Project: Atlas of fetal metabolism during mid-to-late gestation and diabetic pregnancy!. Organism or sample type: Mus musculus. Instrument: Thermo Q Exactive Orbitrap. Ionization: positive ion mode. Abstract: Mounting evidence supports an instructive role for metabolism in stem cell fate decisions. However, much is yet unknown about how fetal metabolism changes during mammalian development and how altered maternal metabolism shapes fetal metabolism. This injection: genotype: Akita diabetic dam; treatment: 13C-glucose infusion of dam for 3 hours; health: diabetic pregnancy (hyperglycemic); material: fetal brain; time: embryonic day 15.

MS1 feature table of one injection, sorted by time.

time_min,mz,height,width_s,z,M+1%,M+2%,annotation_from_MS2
1.46,81.1698,4.9e5,26,-,-,-,
1.46,766.5318,4.8e5,26,-,-,-,
1.46,87.0624,4.3e5,20,-,-,-,
1.46,441.7854,4.0e5,17,-,-,-,
1.46,89.8415,3.9e5,20,-,-,-,
1.46,89.6176,3.5e5,20,-,-,-,
1.46,818.6007,3.2e5,23,-,-,-,
1.51,732.5493,3.4e7,26,1,45,16,
1.51,760.5802,2.4e7,29,1,44,14,PC 34:1; C42H82NO8P [M+H]+
1.51,758.5648,1.8e7,26,1,47,-,
1.51,730.5338,8.5e6,26,1,46,-,
1.51,786.5961,6.5e6,26,1,46,21,PC 36:2; C44H84NO8P [M+H]+
1.51,502.3133,6.4e6,23,1,32,-,
1.51,704.5182,6.3e6,26,1,43,-,PC 30:1; C38H74NO8P [M+H]+
1.51,706.5339,6.0e6,29,1,43,13,
1.51,780.5492,3.9e6,23,1,53,-,
1.51,756.5491,3.6e6,23,1,47,-,
1.51,338.3396,3.1e6,29,1,24,-,
1.51,918.5719,2.4e6,20,1,57,21,
1.51,81.3938,2.0e6,23,-,-,-,
1.51,728.5185,1.6e6,26,1,39,-,
1.51,84.5083,1.3e6,26,-,-,-,
1.51,836.6098,1.1e6,20,1,46,-,
1.51,84.2843,1.0e6,23,-,-,-,
1.51,468.1883,9.8e5,20,-,-,-,
1.51,81.5052,8.3e5,26,-,-,-,
1.51,778.5334,7.3e5,26,1,43,-,
1.51,702.5028,5.9e5,23,1,54,-,
1.51,84.6198,5.5e5,23,-,-,-,
1.51,384.7699,5.1e5,26,2,63,-,
1.51,312.3239,5.0e5,28,-,-,-,
1.51,746.6011,4.8e5,34,-,-,-,
1.51,84.3958,4.8e5,23,-,-,-,
1.51,746.5645,4.5e5,29,1,55,-,
1.51,452.3191,4.3e5,20,-,-,-,
1.51,293.1889,4.0e5,20,-,-,-,
1.51,438.3760,3.5e5,23,-,-,-,
1.51,78.2792,3.3e5,20,-,-,-,
1.51,916.5560,3.3e5,20,-,-,-,
1.51,87.3989,3.1e5,23,-,-,-,
